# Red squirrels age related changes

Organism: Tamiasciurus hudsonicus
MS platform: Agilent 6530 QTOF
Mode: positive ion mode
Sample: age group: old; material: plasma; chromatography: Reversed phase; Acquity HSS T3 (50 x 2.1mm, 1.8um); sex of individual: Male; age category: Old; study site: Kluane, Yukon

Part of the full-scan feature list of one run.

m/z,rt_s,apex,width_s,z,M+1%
211.206,1226,4.4e3,6,1,20
351.219,1226,3.1e3,9,-,-
505.282,1226,3.1e3,5,-,-
367.219,1226,2.9e3,3,-,-
295.196,1227,3.7e3,4,-,-
339.243,1227,2.8e3,9,-,-
291.195,1228,5.9e3,5,1,22
365.229,1228,4.4e3,7,-,-
251.201,1228,3.1e3,3,-,-
343.227,1228,6.4e3,5,1,23
317.211,1228,3.5e3,7,-,-
413.267,1229,1.2e4,5,1,29
391.284,1230,6.8e3,5,-,-
503.334,1230,3.1e3,7,-,-
172.976,1231,7.7e3,10,-,-
200.201,1231,6.3e3,5,1,18
437.191,1232,6.5e3,6,1,23
453.160,1232,4.7e3,4,1,28
263.199,1232,4.6e3,4,-,-
313.238,1232,3.1e3,7,1,28
232.997,1232,3.0e3,5,-,-
636.317,1232,3.0e3,4,1,45
140.995,1232,2.9e3,18,-,-
289.179,1232,5.1e3,5,-,-
303.198,1232,4.8e3,4,-,-
149.133,1232,3.7e3,5,-,-
295.226,1233,4.9e3,6,1,22
121.099,1233,3.8e3,5,-,-
229.180,1233,8.7e3,5,1,22
265.180,1234,4.9e3,4,-,-
422.325,1235,6.3e3,7,1,41
431.278,1236,5.5e3,5,-,-
356.263,1236,4.6e3,5,-,-
990.231,1237,9.7e3,4,-,-
433.352,1237,8.5e3,4,1,28
301.216,1237,8.1e3,6,1,25
995.233,1237,5.1e3,6,2,79
995.108,1237,4.6e3,5,2,109
996.606,1237,2.8e3,4,-,-
989.985,1238,1.5e4,6,-,-
990.098,1238,1.2e4,6,-,-
992.977,1238,8.2e3,5,-,-
990.355,1238,7.4e3,6,-,-
994.848,1238,5.7e3,4,2,95
994.977,1238,5.2e3,6,2,99
993.220,1238,4.6e3,6,-,-
996.721,1238,3.3e3,4,2,112
993.339,1238,3.1e3,6,-,-
992.734,1238,1.1e4,5,-,-
990.224,1238,9.8e3,7,-,-
992.853,1238,9.4e3,6,-,-
365.137,1238,8.6e3,11,1,23
163.075,1238,2.8e3,11,-,-
997.348,1239,3.8e3,6,-,-
333.209,1240,4.4e3,11,-,-
319.228,1241,1.2e4,5,1,22
317.213,1242,1.3e4,5,1,24
339.194,1242,9.7e3,5,1,26
415.282,1242,8.9e3,4,1,30
339.244,1242,5.4e3,5,-,-
357.278,1242,9.8e3,5,1,24
398.327,1242,5.7e3,5,1,25
375.288,1242,3.4e3,4,1,29
318.215,1242,3.1e3,6,-,-
351.218,1243,3.9e3,5,1,27
300.290,1243,4.9e3,4,-,-
289.155,1244,4.2e3,3,-,-
443.241,1244,7.6e3,5,1,27
426.298,1246,4.7e3,5,-,-
140.992,1246,2.8e3,11,-,-
291.193,1246,3.6e3,8,1,23
186.982,1246,3.0e3,32,-,-
455.161,1246,2.8e3,4,-,-
182.984,1247,4.8e3,15,-,-
397.222,1248,4.7e3,6,1,22
279.163,1248,1.7e4,4,1,19
149.023,1248,7.0e3,4,-,-
57.070,1248,3.0e3,5,-,-
579.295,1248,2.8e3,3,1,47
337.235,1250,1.5e4,12,1,22
555.320,1251,7.5e3,4,1,31
155.046,1251,2.8e3,5,-,-
211.110,1252,8.4e3,4,1,11
605.414,1252,7.3e3,3,-,-
446.349,1252,6.3e3,5,-,-
281.248,1253,1.0e4,4,1,18
651.384,1253,2.8e3,4,-,-
335.126,1253,1.2e4,5,1,23
940.278,1253,1.1e4,7,-,-
938.578,1253,9.0e3,4,-,-
938.969,1253,7.0e3,5,2,94
380.264,1253,5.6e3,5,-,-
345.229,1253,5.4e3,5,1,25
515.267,1253,3.9e3,5,1,34
299.257,1253,3.6e3,5,1,25
936.287,1253,3.2e3,5,-,-
852.890,1254,9.0e3,7,-,-
940.369,1254,8.4e3,7,-,-
938.672,1254,7.6e3,5,-,-
447.192,1254,5.8e3,7,-,-
940.665,1254,5.4e3,6,-,-
854.795,1254,4.8e3,4,-,-
747.452,1254,4.7e3,4,1,49
201.096,1254,3.5e3,7,-,-
407.205,1254,2.8e3,5,-,-
940.014,1254,1.3e4,6,-,-
938.773,1254,7.3e3,7,-,-
940.460,1254,7.3e3,6,-,-
940.781,1254,4.6e3,7,-,-
335.218,1254,3.7e3,7,-,-
944.785,1254,3.6e3,4,-,-
854.976,1254,2.8e3,7,-,-
942.573,1255,4.1e3,5,-,-
943.771,1255,4.0e3,4,-,-
850.343,1255,9.8e3,4,-,-
463.270,1256,1.2e4,7,1,31
517.278,1256,3.8e3,6,1,40
281.170,1257,3.0e3,4,-,-
469.292,1258,7.5e3,5,1,31
541.370,1258,5.4e3,5,1,30
448.306,1258,2.9e3,4,-,-
447.310,1258,7.1e3,5,-,-
363.113,1258,3.7e3,4,-,-
426.296,1258,3.5e3,5,-,-
200.083,1258,3.3e3,3,-,-
179.570,1259,3.4e3,5,-,-
454.291,1260,4.3e3,5,1,28
167.013,1261,3.0e3,7,-,-
293.209,1261,3.5e3,6,1,24
158.999,1262,5.0e3,10,-,-
339.245,1263,3.7e3,5,-,-
297.243,1264,3.2e3,8,-,-
351.223,1264,2.8e3,5,-,-
597.436,1265,5.6e3,3,1,36
345.237,1265,5.6e3,4,-,-
305.247,1265,3.2e3,3,1,30
239.166,1265,5.4e3,4,-,-
197.191,1265,4.7e3,3,-,-
378.242,1266,9.1e3,3,1,29
497.276,1266,3.1e3,2,-,-
874.139,1270,4.6e3,5,-,-
874.033,1271,6.5e3,4,-,-
873.939,1271,7.9e3,6,-,-
971.591,1271,3.3e3,6,-,-
433.331,1275,2.9e3,4,1,31
455.313,1275,2.8e3,5,1,33
183.174,1277,1.4e4,4,1,14
540.367,1277,1.3e4,4,1,32
243.196,1277,1.2e4,4,1,15
301.218,1277,1.1e4,4,1,23
299.258,1277,3.3e3,4,1,22
562.349,1277,3.1e3,5,-,-
265.178,1278,1.8e4,5,1,15
281.248,1278,7.9e3,4,1,26
400.342,1278,4.5e3,5,1,39
673.465,1278,4.1e3,3,-,-
269.211,1278,3.2e3,4,-,-
309.204,1278,5.9e3,3,-,-
411.309,1279,1.4e4,4,1,25
371.323,1280,4.9e3,4,-,-
413.269,1281,1.7e4,4,1,29
305.247,1281,6.0e3,4,1,22
373.275,1281,4.4e3,4,-,-
353.232,1282,5.7e3,4,-,-
427.284,1283,9.0e3,4,1,28
126.983,1284,3.1e3,5,-,-
516.313,1284,3.1e3,4,1,44
400.343,1285,1.4e4,4,1,24
468.311,1285,1.3e4,4,1,28
490.294,1285,3.9e3,4,-,-
492.310,1285,8.4e3,4,1,42
514.294,1285,3.7e3,4,-,-
293.209,1287,1.1e4,4,1,21
395.277,1287,4.8e3,4,-,-
337.237,1288,9.7e3,14,1,20
255.231,1288,8.2e3,4,1,19
335.221,1288,9.4e3,11,-,-
269.209,1288,8.0e3,4,-,-
126.980,1288,3.4e3,14,-,-
452.316,1289,2.9e3,4,-,-
158.998,1289,3.1e3,30,-,-
414.358,1290,8.1e3,4,-,-
399.252,1291,1.5e4,4,1,23
289.178,1291,1.2e4,4,1,17
225.184,1291,4.7e3,4,1,18
535.289,1291,1.3e4,4,1,37
408.311,1291,7.4e3,4,1,40
249.185,1291,5.4e3,5,1,22
447.274,1291,4.8e3,8,1,33
323.222,1292,5.8e3,4,-,-
468.310,1292,5.5e3,4,-,-
307.226,1292,5.4e3,7,1,24
427.283,1293,1.5e4,4,1,29
405.297,1293,6.4e3,3,-,-
471.380,1293,6.3e3,3,-,-
561.379,1293,1.8e4,6,1,35
427.286,1293,1.4e4,4,1,31
772.449,1293,4.6e3,7,1,55
743.485,1293,3.7e3,3,1,60
385.346,1293,3.7e3,7,1,38
